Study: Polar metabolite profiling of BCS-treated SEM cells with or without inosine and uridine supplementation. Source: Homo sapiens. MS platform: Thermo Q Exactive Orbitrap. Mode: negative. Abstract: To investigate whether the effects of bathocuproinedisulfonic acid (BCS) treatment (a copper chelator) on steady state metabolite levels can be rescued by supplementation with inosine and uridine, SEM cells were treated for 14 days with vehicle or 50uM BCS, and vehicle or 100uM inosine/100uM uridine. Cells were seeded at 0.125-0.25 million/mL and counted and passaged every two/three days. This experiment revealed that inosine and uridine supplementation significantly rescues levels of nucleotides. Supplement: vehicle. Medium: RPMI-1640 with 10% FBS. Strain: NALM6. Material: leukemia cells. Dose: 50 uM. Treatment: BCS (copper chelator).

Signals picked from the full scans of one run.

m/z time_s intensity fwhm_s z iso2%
269.212 915 2.5e4 18 - -
268.046 916 5.5e4 24 - -
280.903 916 4.4e4 165 - -
156.945 916 3.2e4 10 - -
151.041 916 2.5e4 25 - -
118.024 917 3.3e4 43 - -
211.984 917 3.0e4 25 - -
156.956 917 2.9e4 23 - -
170.997 919 4.1e4 41 - -
157.027 919 2.9e4 12 - -
237.052 919 2.8e4 10 - -
238.892 919 2.5e4 6 - -
89.024 920 6.7e5 11 1 -
152.982 920 3.5e4 31 - -
121.001 920 2.6e4 22 - -
335.008 921 3.8e5 30 1 -
198.987 921 3.2e4 78 - -
165.068 921 2.5e4 8 - -
271.987 922 1.7e5 18 - -
365.994 922 8.2e4 30 - -
150.003 922 3.2e4 24 - -
276.932 922 2.7e4 14 - -
163.016 922 2.6e4 12 - -
143.036 922 2.5e4 22 - -
141.003 923 1.9e5 19 - -
389.986 923 3.9e4 7 - -
218.945 923 3.3e4 40 - -
258.008 923 2.8e4 33 - -
184.992 925 7.8e4 20 - -
446.943 925 5.4e4 29 - -
175.018 925 4.9e4 23 - -
182.995 925 3.5e4 23 - -
427.957 925 2.9e4 7 - -
127.078 925 2.8e4 26 - -
123.030 925 2.7e4 11 - -
185.119 925 2.7e4 45 - -
111.030 925 2.6e4 17 - -
396.970 926 1.3e5 26 - -
444.965 926 1.3e5 18 - -
593.977 926 3.8e4 47 - -
